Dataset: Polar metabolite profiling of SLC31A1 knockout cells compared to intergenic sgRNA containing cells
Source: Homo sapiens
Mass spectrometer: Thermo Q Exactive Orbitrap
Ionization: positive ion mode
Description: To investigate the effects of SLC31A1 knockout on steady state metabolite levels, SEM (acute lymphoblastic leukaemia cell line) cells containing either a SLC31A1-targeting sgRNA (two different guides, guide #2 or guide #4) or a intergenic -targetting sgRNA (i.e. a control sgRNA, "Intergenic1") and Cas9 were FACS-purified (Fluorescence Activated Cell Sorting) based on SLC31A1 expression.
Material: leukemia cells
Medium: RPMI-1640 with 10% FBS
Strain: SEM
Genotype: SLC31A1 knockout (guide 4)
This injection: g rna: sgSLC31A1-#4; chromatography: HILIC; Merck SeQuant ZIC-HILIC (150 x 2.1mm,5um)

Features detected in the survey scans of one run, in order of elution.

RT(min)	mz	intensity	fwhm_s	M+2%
8.61	298.112	3.8e5	15	-
8.61	209.056	3.5e5	71	-
8.61	225.048	3.2e5	10	-
8.63	220.095	1.7e6	10	-
8.63	246.061	1.1e6	16	-
8.63	321.129	1.0e6	26	-
8.63	345.079	9.2e5	15	-
8.63	287.076	9.1e5	28	-
8.63	269.065	8.8e5	11	-
8.63	254.066	7.9e5	32	-
8.63	331.113	7.4e5	38	-
8.63	210.040	7.0e5	11	-
8.63	363.120	6.9e5	9	-
8.63	215.055	5.8e5	25	-
8.63	237.108	5.7e5	56	-
8.63	213.094	5.7e5	15	-
8.63	259.044	5.0e5	8	-
8.63	337.123	4.9e5	31	-
8.63	155.034	4.8e5	17	-
8.63	147.029	4.3e5	13	-
8.63	372.091	4.1e5	31	-
8.63	398.128	4.1e5	23	-
8.63	230.085	4.0e5	19	-
8.63	261.071	3.9e5	10	-
8.63	252.127	3.9e5	5	-
8.63	210.097	3.9e5	51	-
8.63	202.035	3.6e5	7	-
8.63	332.108	3.5e5	16	-
8.63	401.118	3.5e5	9	-
8.63	392.287	3.5e5	54	-
8.63	214.118	3.3e5	8	-
8.63	162.040	2.9e5	7	-
8.63	290.134	2.8e5	7	-
8.65	257.077	1.8e6	13	-
8.65	192.050	1.5e6	20	-
8.65	147.040	1.3e6	7	-
8.65	364.123	1.3e6	36	-
8.65	711.068	1.2e6	7	-
8.65	715.062	1.1e6	7	-
8.65	241.082	1.1e6	26	-
8.65	314.087	1.1e6	34	-
8.65	157.049	1.0e6	8	-
8.65	137.071	8.8e5	14	-
8.65	188.055	8.2e5	26	-
8.65	258.059	7.8e5	30	-
8.65	110.024	7.8e5	24	-
8.65	305.086	7.2e5	13	-
8.65	194.045	7.1e5	11	-
8.65	285.060	6.0e5	11	-
8.65	717.058	5.9e5	7	-
8.65	173.044	5.1e5	10	-
8.65	499.056	5.1e5	6	-
8.65	85.028	4.7e5	32	-
8.65	183.029	4.4e5	8	-
8.65	263.087	4.3e5	44	-
8.65	330.129	4.1e5	20	-
8.65	340.046	3.9e5	6	-
8.65	501.053	3.9e5	5	-
8.65	309.129	3.6e5	11	-
8.65	193.134	3.5e5	33	-
8.65	434.128	3.5e5	40	-
8.65	275.075	3.5e5	23	-
8.65	281.134	3.3e5	18	-
8.65	168.029	3.3e5	13	-
8.65	401.213	3.2e5	11	-
8.65	197.092	3.1e5	33	-
8.65	412.144	2.9e5	15	-
8.65	373.074	2.8e5	8	-
8.65	242.113	2.6e5	18	-
8.66	334.113	2.1e6	38	-
8.66	285.108	2.0e6	16	-
8.66	352.123	1.8e6	29	-
8.66	185.044	1.5e6	8	-
8.66	324.092	1.2e6	14	-
8.66	167.034	1.1e6	8	-
8.66	713.065	1.1e6	9	-
8.66	338.107	1.1e6	26	-
8.66	219.106	9.9e5	10	-
8.66	139.039	9.2e5	9	-
8.66	380.118	9.0e5	25	-
8.66	304.113	8.3e5	13	-
8.66	306.082	7.7e5	16	-
8.66	113.023	7.7e5	8	-
8.66	319.113	6.8e5	69	-
8.66	336.128	6.4e5	42	-
8.66	219.013	6.4e5	11	-
8.66	212.103	6.1e5	13	-
8.66	201.039	5.9e5	7	-
8.66	166.071	5.3e5	13	-
8.66	404.118	5.2e5	32	-
8.66	446.053	5.0e5	7	-
8.66	221.065	4.7e5	11	-
8.66	239.054	4.5e5	15	-
8.66	361.123	4.4e5	56	-
8.66	302.097	4.4e5	7	-
8.66	355.113	3.9e5	65	-
8.66	445.977	3.6e5	85	-
8.66	169.050	3.5e5	32	-
8.66	291.069	3.5e5	6	-
8.66	402.102	3.4e5	9	-
